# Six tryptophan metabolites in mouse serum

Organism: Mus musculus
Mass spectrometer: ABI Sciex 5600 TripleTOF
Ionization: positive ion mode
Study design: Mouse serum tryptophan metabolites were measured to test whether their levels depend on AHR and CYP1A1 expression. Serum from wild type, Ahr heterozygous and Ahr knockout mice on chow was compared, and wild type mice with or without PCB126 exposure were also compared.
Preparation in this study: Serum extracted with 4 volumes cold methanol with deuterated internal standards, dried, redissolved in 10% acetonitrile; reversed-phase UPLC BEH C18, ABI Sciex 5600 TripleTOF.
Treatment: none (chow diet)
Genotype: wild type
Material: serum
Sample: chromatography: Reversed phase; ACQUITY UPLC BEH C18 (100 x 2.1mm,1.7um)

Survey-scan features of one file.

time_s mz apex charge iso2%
10 196.9148 7.3e1 - -
10 263.8649 5.7e1 - -
10 147.9508 4.7e1 - -
10 125.9856 3.5e1 - -
13 343.8392 1.2e2 - -
13 174.9557 1.1e2 - -
13 312.8282 7.9e1 - -
13 414.2693 6.5e1 - -
13 132.9041 5.1e1 - -
21 234.9454 1.2e2 - -
21 73.9446 8.1e1 - -
21 355.0717 6.3e1 - -
21 333.8072 6.1e1 - -
21 237.9403 5.4e1 - -
21 213.9218 3.7e1 - -
23 275.8896 1.6e2 - -
23 400.7558 4.0e1 - -
23 277.2157 2.8e1 - -
26 285.8446 4.8e1 - -
26 219.1732 3.1e1 - -
26 135.0805 2.5e1 - -
29 308.8613 7.2e1 - -
29 333.8141 5.3e1 - -
29 213.1088 4.1e1 - -
29 298.8512 4.0e1 - -
29 203.0508 3.3e1 - -
31 55.0075 1.4e2 - -
31 285.2781 7.5e1 - -
31 519.1380 6.3e1 - -
31 314.8249 4.7e1 - -
34 223.0633 1.0e2 - -
34 218.9270 7.6e1 - -
34 127.9738 5.0e1 - -
34 239.1617 5.0e1 - -
34 161.0110 4.3e1 - -
34 191.1036 4.2e1 - -
34 74.9521 3.5e1 - -
34 153.1272 2.7e1 - -
36 257.2506 1.1e2 - -
36 193.9224 1.0e2 - -
